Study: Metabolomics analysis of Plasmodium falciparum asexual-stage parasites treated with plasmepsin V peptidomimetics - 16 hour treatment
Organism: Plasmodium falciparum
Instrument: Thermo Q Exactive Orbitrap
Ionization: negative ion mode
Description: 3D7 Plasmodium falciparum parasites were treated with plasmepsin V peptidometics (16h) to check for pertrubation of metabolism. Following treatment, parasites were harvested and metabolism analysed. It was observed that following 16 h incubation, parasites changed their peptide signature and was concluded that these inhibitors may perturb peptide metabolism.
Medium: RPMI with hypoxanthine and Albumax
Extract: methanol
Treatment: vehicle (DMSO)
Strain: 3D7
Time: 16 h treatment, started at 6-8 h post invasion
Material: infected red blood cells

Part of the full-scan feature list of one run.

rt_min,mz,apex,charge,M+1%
8.09,188.957,2.2e5,-,-
8.09,643.798,1.5e5,-,-
8.09,122.977,1.4e5,-,-
8.09,314.918,1.3e5,-,-
8.09,705.799,7.9e4,-,-
8.09,906.737,7.2e4,-,-
8.11,441.864,1.6e5,-,-
8.11,1120.631,9.8e4,-,-
8.12,614.802,8.8e4,-,-
8.12,100.992,7.8e4,-,-
8.14,813.738,8.7e4,-,-
8.14,91.639,8.6e4,-,-
8.14,124.002,7.8e4,-,-
8.14,811.763,7.8e4,-,-
8.16,694.808,1.3e5,-,-
8.16,482.254,9.7e4,-,-
8.16,666.784,8.5e4,-,-
8.16,702.795,8.1e4,-,-
8.16,599.833,7.4e4,-,-
8.17,507.835,1.8e5,-,-
8.17,833.744,1.1e5,-,-
8.17,738.113,7.5e4,-,-
8.17,100.975,5.7e4,-,-
8.19,188.922,2.1e5,-,-
8.19,767.416,1.2e5,-,-
8.19,188.916,1.1e5,-,-
8.19,168.962,1.0e5,-,-
8.19,610.825,1.0e5,-,-
8.19,100.998,8.5e4,-,-
8.19,648.120,8.4e4,-,-
8.20,188.904,8.5e4,-,-
8.22,473.860,1.4e5,-,-
8.22,515.851,9.8e4,-,-
8.22,294.938,8.7e4,-,-
8.22,524.869,8.4e4,-,-
8.22,557.842,8.2e4,-,-
8.24,310.031,1.6e5,-,-
8.24,332.013,1.5e5,-,-
8.24,273.925,1.3e5,-,-
8.24,772.246,8.3e4,-,-
